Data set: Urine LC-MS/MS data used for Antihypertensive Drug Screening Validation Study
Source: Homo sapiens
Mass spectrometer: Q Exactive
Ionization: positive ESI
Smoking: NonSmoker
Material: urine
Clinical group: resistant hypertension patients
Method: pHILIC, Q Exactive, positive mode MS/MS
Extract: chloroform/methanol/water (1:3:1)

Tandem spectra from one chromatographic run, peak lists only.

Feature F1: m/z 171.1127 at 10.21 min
strong (>30%): 125.1077 171.1135
medium (5-30%): 57.0575 72.0446 72.0804 84.0810 108.0805
weak (<5%): 55.0543 89.0707 100.1115

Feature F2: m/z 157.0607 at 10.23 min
strong (>30%): 82.0526 83.0600 111.0554
medium (5-30%): 81.0448 157.0609

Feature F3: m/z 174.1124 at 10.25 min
strong (>30%): 67.0542 85.0646 174.1120
medium (5-30%): 55.0545 57.0339 57.0703 58.0651 83.0485 84.0806 128.1071 129.0544 130.1221
weak (<5%): 82.0646 112.1119 146.1174

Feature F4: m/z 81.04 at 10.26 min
strong (>30%): 53.9979 54.0344

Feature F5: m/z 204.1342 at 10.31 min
strong (>30%): 71.0494 71.0602 204.1331
medium (5-30%): 57.0449 84.0447 85.0280 96.0445 126.0555 134.0816 138.0542 144.0655 158.1286
weak (<5%): 70.0650 88.0754 88.0863 98.0602 99.0438 117.0546

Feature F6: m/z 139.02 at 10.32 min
strong (>30%): 95.0688 111.0630
medium (5-30%): 56.9653 66.0421 79.0372 93.0528 94.0606 94.0652 97.0475 110.0595
weak (<5%): 68.0577 96.0443

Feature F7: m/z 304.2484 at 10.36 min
strong (>30%): 69.0701 111.1165
medium (5-30%): 53.0025 55.0544 199.1684

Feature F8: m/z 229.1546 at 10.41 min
strong (>30%): 70.0650 229.1537
medium (5-30%): 58.0656 60.0810 96.0810 132.0651 142.0867
weak (<5%): 114.0554

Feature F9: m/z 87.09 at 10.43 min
strong (>30%): 70.0651
medium (5-30%): 53.0390 58.0656 87.0920
weak (<5%): 58.9703

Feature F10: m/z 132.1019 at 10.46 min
strong (>30%): 87.0442 114.0911 132.1025
medium (5-30%): 69.0335 71.0492

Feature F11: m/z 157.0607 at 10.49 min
strong (>30%): 82.0526 83.0600 111.0553 157.0609
medium (5-30%): 81.0447 113.1069 130.0657

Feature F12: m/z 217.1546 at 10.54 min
strong (>30%): 84.0811 217.1535
medium (5-30%): 56.0499 67.0546 130.0870 130.1225 175.1448
weak (<5%): 85.0644 126.0915

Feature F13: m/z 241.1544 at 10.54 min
strong (>30%): 58.0653 241.1534
medium (5-30%): 70.0651 84.0811
weak (<5%): 98.0961 128.1071 196.0965

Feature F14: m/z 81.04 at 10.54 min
strong (>30%): 54.0343
medium (5-30%): 53.9978

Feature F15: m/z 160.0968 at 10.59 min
strong (>30%): 160.0968
medium (5-30%): 58.0653 88.0755
weak (<5%): 70.0649 100.0755 102.0548

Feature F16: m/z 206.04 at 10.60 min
strong (>30%): 132.0450 178.0494 206.0439
medium (5-30%): 104.0490

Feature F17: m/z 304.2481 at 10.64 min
strong (>30%): 69.0701 111.1165
medium (5-30%): 53.0024 55.0544 199.1687

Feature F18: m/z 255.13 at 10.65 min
strong (>30%): 84.0805 126.0543 192.1004 210.1125
medium (5-30%): 138.0541 164.0695
weak (<5%): 67.0539 152.0696 214.0549

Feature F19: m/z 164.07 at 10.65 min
strong (>30%): 61.0109 100.0242 118.0347 119.0165 147.0479
medium (5-30%): 73.0106 87.0442 123.0406
weak (<5%): 101.0059 141.0513

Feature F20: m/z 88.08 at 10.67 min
strong (>30%): 70.0650

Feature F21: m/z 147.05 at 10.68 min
strong (>30%): 64.9274 123.9648
medium (5-30%): 83.0685 86.0596 101.0789
weak (<5%): 61.0108 105.9541

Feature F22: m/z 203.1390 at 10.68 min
strong (>30%): 100.0756 203.1381
medium (5-30%): 58.0653 72.0447 98.0602 126.0919
weak (<5%): 185.1292

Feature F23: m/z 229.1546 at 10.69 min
strong (>30%): 70.0650 229.1534
medium (5-30%): 58.0655 60.0810 96.0809 142.0865
weak (<5%): 114.0552

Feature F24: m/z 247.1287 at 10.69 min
strong (>30%): 72.0805 84.0444 118.0859
medium (5-30%): 55.0543 56.0498 98.9839 124.0867 130.0502 156.1019 184.0963 206.0440 230.1011 247.1262
weak (<5%): 132.0436

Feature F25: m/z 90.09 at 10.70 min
strong (>30%): 72.0811 90.0913
medium (5-30%): 70.0651

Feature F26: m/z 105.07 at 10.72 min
strong (>30%): 58.0653 59.0689

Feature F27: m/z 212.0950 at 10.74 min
strong (>30%): 212.0959
medium (5-30%): 58.0652 72.0806 90.0914 123.0108
weak (<5%): 53.0023 59.0494 70.0649 86.0960 88.0755 141.0210 168.0684

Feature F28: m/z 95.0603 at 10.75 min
strong (>30%): 53.9977 54.0342 95.0600
medium (5-30%): 68.0497

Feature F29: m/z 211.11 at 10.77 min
strong (>30%): 98.9838 166.0832
medium (5-30%): 89.9754 105.0335 140.1263 149.0592 170.0927

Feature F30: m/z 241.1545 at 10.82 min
strong (>30%): 58.0653 241.1534
medium (5-30%): 70.0651 84.0811 196.0964
weak (<5%): 98.0961 128.1073 168.1011

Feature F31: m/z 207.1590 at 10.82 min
strong (>30%): 57.0702 89.0597
medium (5-30%): 55.0543 101.0965 124.0868 132.0681 133.0481 133.0859 151.0960 165.1131 179.0544
weak (<5%): 83.0851

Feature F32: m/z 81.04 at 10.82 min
strong (>30%): 53.9978 54.0343

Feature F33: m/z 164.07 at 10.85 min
strong (>30%): 61.0110 119.0166 147.0480
medium (5-30%): 73.0107 87.0442 100.0244 101.0052 118.0351
weak (<5%): 69.0335

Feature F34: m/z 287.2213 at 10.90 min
strong (>30%): 69.0700 111.1164
medium (5-30%): 55.0543

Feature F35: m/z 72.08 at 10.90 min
strong (>30%): 55.0544 72.0811
medium (5-30%): 57.0575
weak (<5%): 53.5151 56.0498

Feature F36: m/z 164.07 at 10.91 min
strong (>30%): 61.0109 119.0165 147.0480
medium (5-30%): 73.0105 87.0442 100.0243 101.0049 118.0352

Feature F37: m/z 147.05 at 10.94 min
strong (>30%): 64.9274 123.9649
medium (5-30%): 61.0108
weak (<5%): 105.9541

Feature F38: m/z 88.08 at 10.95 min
strong (>30%): 70.0651

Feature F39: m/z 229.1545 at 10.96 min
strong (>30%): 70.0651 229.1534
medium (5-30%): 58.0653 60.0811 96.0809 142.0866
weak (<5%): 68.0497 114.0554

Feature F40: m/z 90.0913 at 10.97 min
strong (>30%): 72.0805 90.0913
medium (5-30%): 70.0651

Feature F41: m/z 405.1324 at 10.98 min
strong (>30%): 109.0526 184.0420
medium (5-30%): 142.0320

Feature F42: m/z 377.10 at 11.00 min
strong (>30%): 109.0526 142.0320 184.0420
medium (5-30%): 108.0442 140.0165
weak (<5%): 96.0443

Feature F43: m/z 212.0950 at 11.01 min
strong (>30%): 212.0960
medium (5-30%): 58.0653 72.0807 90.0914 123.0110
weak (<5%): 53.0023 59.0494 70.0650 88.0756 168.0687

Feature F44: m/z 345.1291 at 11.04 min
strong (>30%): 110.0597 152.0710
medium (5-30%): 127.0588 168.0660 169.0686
weak (<5%): 95.0127 111.0443 126.0555

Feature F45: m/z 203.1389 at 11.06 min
strong (>30%): 70.0651 84.0811 112.1117 129.1378 203.1381
medium (5-30%): 58.0656 98.0963 100.0755 128.9530 130.0855 143.1187

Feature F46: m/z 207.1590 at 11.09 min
strong (>30%): 57.0702 89.0596
medium (5-30%): 55.0543 101.0965 124.0868 133.0859 148.0870 151.0960 165.1131
weak (<5%): 132.0681

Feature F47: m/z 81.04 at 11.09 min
strong (>30%): 53.9978 54.0344

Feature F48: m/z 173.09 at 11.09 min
strong (>30%): 70.0650
medium (5-30%): 116.0711 173.0924

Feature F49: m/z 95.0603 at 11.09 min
strong (>30%): 53.9978 54.0343 95.0601
medium (5-30%): 68.0497

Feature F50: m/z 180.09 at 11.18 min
strong (>30%): 56.9652 180.0894
medium (5-30%): 97.9911 116.0024 138.0664
weak (<5%): 56.0498

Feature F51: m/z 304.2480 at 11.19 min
strong (>30%): 69.0701 111.1165
medium (5-30%): 53.0025 55.0545 199.1685
